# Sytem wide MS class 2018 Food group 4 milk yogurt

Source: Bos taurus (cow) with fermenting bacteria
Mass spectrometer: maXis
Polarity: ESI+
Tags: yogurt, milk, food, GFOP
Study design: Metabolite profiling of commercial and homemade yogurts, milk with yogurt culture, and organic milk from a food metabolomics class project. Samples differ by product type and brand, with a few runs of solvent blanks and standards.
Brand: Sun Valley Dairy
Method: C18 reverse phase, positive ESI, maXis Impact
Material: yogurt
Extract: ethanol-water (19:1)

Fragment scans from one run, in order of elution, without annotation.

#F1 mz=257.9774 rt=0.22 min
(184.0726,0.395);(166.0623,0.076);(143.0080,0.050);(125.0005,1.000);(104.1082,0.393)
(98.9852,0.142);(86.0981,0.107)

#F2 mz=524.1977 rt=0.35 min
(354.1090,0.047);(273.0933,0.411);(264.0738,0.056);(184.0743,0.052);(183.0853,0.097)
(183.0493,0.053);(182.0800,0.867);(166.0589,0.159);(165.0545,1.000);(163.0599,0.074)
(147.0431,0.135);(145.0505,0.061);(137.0802,0.079);(136.0754,0.775);(123.0436,0.149)
(119.0500,0.097);(91.0399,0.043)

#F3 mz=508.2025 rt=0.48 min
(167.0891,0.086);(166.0864,0.738);(149.0599,0.065);(131.0494,0.041);(121.0845,0.105)
(120.0807,1.000)

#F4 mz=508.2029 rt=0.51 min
(420.1188,0.050);(304.1342,0.048);(167.0893,0.107);(166.0864,0.812);(145.0483,0.048)
(121.0847,0.053);(120.0810,1.000)

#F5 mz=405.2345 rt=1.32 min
(244.0629,0.062);(219.1349,0.148);(187.1076,0.250);(160.1152,0.051);(159.1117,1.000)
(86.0964,0.184)

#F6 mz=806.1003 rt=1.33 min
(645.0143,0.172);(644.0107,1.000);(365.1100,0.050);(186.0807,0.123);(185.0787,0.720)

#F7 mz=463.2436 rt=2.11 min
(367.2081,0.045);(299.1367,0.085);(240.1374,0.078);(239.1481,0.119);(239.1159,0.051)
(215.1391,0.112);(137.0781,0.111);(136.0757,1.000);(129.1021,0.234);(119.0488,0.157)

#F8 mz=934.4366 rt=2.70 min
(934.4396,1.000);(788.3799,0.201);(787.3785,0.390);(770.3762,0.105);(769.3721,0.323)
(747.3611,0.217);(746.3574,0.621);(689.3178,0.136);(688.3148,0.387);(671.3097,0.170)
(670.3018,0.315);(652.2949,0.126);(617.2731,0.136);(599.2787,0.330);(501.2379,0.160)
(500.2370,0.373);(470.2222,0.196);(447.2086,0.110);(429.1958,0.342);(411.1932,0.137)
(300.1537,0.154);(282.1458,0.306)

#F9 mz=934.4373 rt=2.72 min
(934.4379,1.000);(788.3874,0.252);(787.3865,0.397);(769.3714,0.284);(751.3621,0.144)
(747.3610,0.224);(746.3560,0.731);(689.3167,0.168);(688.3143,0.457);(671.3072,0.204)
(670.3040,0.313);(652.2899,0.174);(617.2749,0.153);(599.2703,0.311);(581.2563,0.172)
(500.2373,0.336);(470.2256,0.148);(429.1961,0.290);(401.2034,0.157);(300.1555,0.145)
(282.1445,0.162);(199.1082,0.167)

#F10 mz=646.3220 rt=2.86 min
(644.3748,1.000);(644.0062,0.131);(626.3635,0.041);(528.2932,0.076);(527.2944,0.194)
(518.7635,0.044);(518.2545,0.057);(482.2389,0.045);(383.2058,0.040);(358.1654,0.043)
(357.1758,0.092);(340.1625,0.045);(311.1730,0.083);(295.1389,0.041);(271.1773,0.045)
(244.0927,0.166);(212.1066,0.060);(175.1204,0.061);(172.1100,0.109);(158.0928,0.045)
(155.0808,0.047);(86.0951,0.042)

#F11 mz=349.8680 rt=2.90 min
(347.1937,0.051);(240.1347,0.042);(216.1331,0.160);(203.1213,0.046);(201.0870,0.043)
(198.1248,0.066);(155.1180,0.118);(130.1034,0.059);(129.1022,1.000);(110.0973,0.048)
(104.0530,0.098);(84.0820,0.182);(72.0819,0.109)

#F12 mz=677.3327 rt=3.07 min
(677.3334,0.180);(530.2802,0.188);(512.2715,0.122);(502.2888,0.148);(463.2038,0.147)
(432.2145,0.112);(431.2142,0.449);(413.2032,0.169);(362.1565,0.069);(316.1847,0.100)
(316.1514,0.245);(312.1556,0.071);(247.1288,0.308);(217.0819,0.345);(216.1414,0.075)
(215.1393,0.716);(215.1031,0.099);(188.1478,0.118);(187.1443,1.000);(187.1087,0.144)
(173.1291,0.195);(148.0603,0.119)

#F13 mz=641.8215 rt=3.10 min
(641.8203,0.064);(631.2816,0.059);(573.3171,0.100);(485.2402,0.095);(471.2366,0.059)
(428.6990,0.094);(397.1663,0.213);(391.1734,0.078);(380.6723,0.111);(380.1719,0.208)
(363.1779,0.206);(324.6561,0.074);(315.1738,0.163);(314.1713,1.000);(302.1474,0.098)
(269.1056,0.351);(266.1250,0.081);(235.1180,0.150);(218.1207,0.081);(217.1183,0.616)
(166.0604,0.074);(101.0711,0.058)

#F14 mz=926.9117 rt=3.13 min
(906.4888,0.185);(905.4953,0.276);(789.4171,0.082);(788.4210,0.107);(770.4078,0.083)
(529.2985,0.099);(495.1831,0.075);(478.2509,0.059);(428.2482,0.062);(329.1792,0.118)
(292.1042,0.312);(275.0974,0.140);(274.0926,1.000);(256.0831,0.069);(215.0543,0.057)
(214.0731,0.055);(204.0857,0.163);(197.0416,0.091);(196.0617,0.069);(167.0338,0.151)
(126.0569,0.078);(121.0273,0.100)

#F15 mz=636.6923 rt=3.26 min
(632.8394,0.096);(632.3398,0.113);(626.8568,0.151);(626.3549,0.167);(584.8148,0.107)
(584.3115,0.247);(583.8126,0.411);(574.8062,0.116);(519.2910,0.120);(493.2711,0.105)
(444.2456,0.261);(246.1457,0.228);(199.1066,0.268);(185.1287,0.260);(181.0968,0.218)
(171.1146,0.130);(158.1352,0.114);(157.1337,1.000);(133.0610,0.762);(129.1015,0.198)
(86.0974,0.366);(70.0664,0.115)

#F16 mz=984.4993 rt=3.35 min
(984.4988,1.000);(967.4786,0.050);(897.4673,0.050);(840.4349,0.033);(839.4343,0.098)
(838.4304,0.246);(821.4261,0.038);(820.4203,0.084);(800.4161,0.059);(740.3693,0.032)
(739.3612,0.080);(722.3407,0.036);(638.3105,0.097);(525.2719,0.031);(524.2722,0.158)
(461.2363,0.039);(437.2437,0.069);(411.1899,0.122);(324.1552,0.060);(274.0919,0.044)
(185.0926,0.098);(157.0985,0.080)

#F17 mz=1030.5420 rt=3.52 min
(1030.5420,1.000);(1014.5287,0.037);(1013.5017,0.049);(899.4995,0.044);(898.4822,0.080)
(894.3862,0.039);(785.4123,0.048);(588.3090,0.091);(587.3018,0.268);(570.2939,0.039)
(569.3010,0.084);(559.3104,0.067);(557.3298,0.062);(500.2719,0.041);(474.2181,0.110)
(445.2518,0.108);(444.2463,0.481);(427.2143,0.054);(312.1891,0.039);(294.1858,0.038)
(246.1481,0.055);(244.1284,0.061)

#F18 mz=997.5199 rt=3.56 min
(997.5193,0.467);(866.4709,0.079);(865.4667,0.155);(785.3668,0.043);(752.3841,0.064)
(657.3287,0.081);(656.3252,0.224);(571.3000,0.055);(570.2962,0.303);(569.2928,1.000)
(552.2668,0.047);(526.2857,0.048);(524.2710,0.050);(472.2415,0.052);(437.2403,0.098)
(411.1887,0.044);(324.1552,0.105);(213.1594,0.043)

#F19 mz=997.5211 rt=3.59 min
(997.5174,0.385);(867.4753,0.040);(866.4753,0.104);(865.4712,0.204);(752.3821,0.095)
(657.3278,0.089);(656.3253,0.212);(623.3412,0.060);(571.2971,0.061);(570.2943,0.279)
(569.2938,1.000);(552.2628,0.048);(524.2701,0.043);(472.2373,0.080);(455.2170,0.044)
(437.2363,0.107);(409.2408,0.047);(342.1937,0.063);(324.1552,0.094);(213.1630,0.050)
(185.1689,0.046);(157.0965,0.052)

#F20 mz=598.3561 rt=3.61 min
(416.2136,0.041);(311.1725,0.041);(245.1323,0.128);(244.1292,1.000);(227.1020,0.068)
(216.1345,0.054);(216.0979,0.043);(147.0767,0.279);(130.0489,0.067);(129.1022,0.048)
(101.0710,0.043)

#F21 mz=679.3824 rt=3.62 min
(652.8646,0.062);(652.3662,0.063);(638.3157,0.041);(637.8071,0.042);(354.2161,0.042)
(245.1317,0.136);(244.1298,1.000);(230.1399,0.054);(227.1015,0.077);(226.1183,0.043)
(197.1348,0.041);(147.0766,0.225);(130.0487,0.058);(129.1017,0.063)

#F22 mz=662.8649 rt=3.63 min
(521.7930,0.049);(521.2913,0.138);(520.7910,0.258);(365.1984,0.070);(312.1915,0.214)
(286.1586,0.085);(285.1563,0.568);(268.1289,0.117);(267.1450,0.080);(257.1579,0.061)
(226.1189,0.176);(215.1396,0.055);(211.1441,0.225);(199.1079,0.060);(187.0908,0.074)
(186.0878,1.000);(184.1515,0.056);(183.1495,0.354);(159.0960,0.068);(158.0928,0.698)
(141.0667,0.146);(70.0659,0.045)

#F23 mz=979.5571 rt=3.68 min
(979.5574,1.000);(962.5352,0.063);(847.4810,0.042);(734.4644,0.071);(733.4620,0.131)
(621.3750,0.043);(620.3795,0.206);(592.3887,0.062);(551.2828,0.041);(544.3072,0.076)
(507.2883,0.048);(466.3071,0.038);(436.2549,0.082);(381.2494,0.063);(353.2157,0.050)
(337.1863,0.045);(268.1723,0.047);(204.0846,0.038)

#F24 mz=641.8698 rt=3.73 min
(394.6957,0.047);(245.1301,0.138);(244.1287,1.000);(227.1015,0.044);(216.1286,0.049)
(216.0969,0.070);(201.1236,0.086);(173.1279,0.177);(147.0755,0.299);(130.0493,0.080)
(129.0995,0.042);(86.0969,0.046);(70.0656,0.041)

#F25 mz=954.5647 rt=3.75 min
(954.5637,1.000);(937.5302,0.007);(842.4816,0.006);(841.4886,0.007);(767.4312,0.005)
(718.3341,0.011);(605.3489,0.005);(541.3312,0.008);(514.2319,0.005);(414.2427,0.008)
(397.2159,0.006);(387.2137,0.006);(375.1612,0.006);(327.2111,0.016);(326.1674,0.013)
(297.1524,0.012);(242.1497,0.006);(227.1043,0.006)

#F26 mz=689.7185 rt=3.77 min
(621.3650,0.054);(524.3145,0.106);(504.2414,0.084);(503.2391,0.072);(470.7719,0.056)
(425.2464,0.113);(386.1999,0.056);(354.2096,0.109);(245.1288,0.143);(244.1263,1.000)
(243.1348,0.061);(233.1254,0.058);(227.1000,0.092);(226.1148,0.135);(216.1323,0.060)
(216.0949,0.065);(201.1209,0.125);(173.1263,0.246);(147.0748,0.229);(130.0482,0.069)
(129.1013,0.123);(70.0653,0.070)

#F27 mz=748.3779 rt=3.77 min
(748.3776,0.187);(617.2805,0.101);(458.2630,0.067);(457.2602,0.205);(439.2523,0.067)
(422.1678,0.115);(421.1650,0.436);(329.2224,0.232);(328.2192,1.000);(326.1671,0.073)
(293.1261,0.107);(292.1263,0.583);(280.1622,0.099);(275.0989,0.144);(264.1301,0.066)
(258.1051,0.079);(231.1674,0.248);(198.1275,0.085);(197.1273,0.526);(181.0945,0.278)
(169.1314,0.399);(136.0732,0.486)

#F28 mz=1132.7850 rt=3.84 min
(878.4519,0.064);(877.4417,0.081);(732.9108,0.059);(640.3460,0.056);(500.2186,0.061)
(495.1826,0.137);(293.1051,0.056);(292.0983,0.451);(275.0909,0.123);(274.0891,1.000)
(256.0822,0.091);(247.1277,0.074);(215.0540,0.075);(205.0893,0.056);(204.0840,0.370)
(197.0420,0.136);(186.0732,0.195);(168.0607,0.070);(167.0291,0.095);(148.0585,0.066)
(138.0541,0.074);(126.0533,0.119)

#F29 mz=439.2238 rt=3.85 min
(431.2070,0.059);(369.2454,0.092);(302.1666,0.193);(298.1723,0.103);(284.1560,0.281)
(229.1516,0.076);(217.0790,0.117);(215.1359,0.265);(201.1204,0.421);(197.1262,0.169)
(188.1456,0.074);(187.1413,0.654);(187.1051,0.117);(174.1296,0.137);(173.1261,1.000)
(148.0587,0.429);(130.0479,0.275);(128.1059,0.059);(102.0537,0.144);(86.0959,0.241)
(84.0434,0.161);(72.0798,0.070)

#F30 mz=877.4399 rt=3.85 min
(877.4409,0.719);(731.3906,0.246);(730.3879,0.531);(712.3801,0.394);(632.3248,0.174)
(631.3211,0.603);(613.3113,0.352);(516.2971,0.353);(498.2859,0.264);(463.1987,0.305)
(431.2083,0.312);(415.2495,0.342);(397.2391,0.508);(316.1477,0.194);(303.1704,0.176)
(302.1672,1.000);(284.1571,0.658);(247.1246,0.171);(215.1367,0.390);(201.1208,0.440)
(187.1419,0.226);(173.1262,0.266)
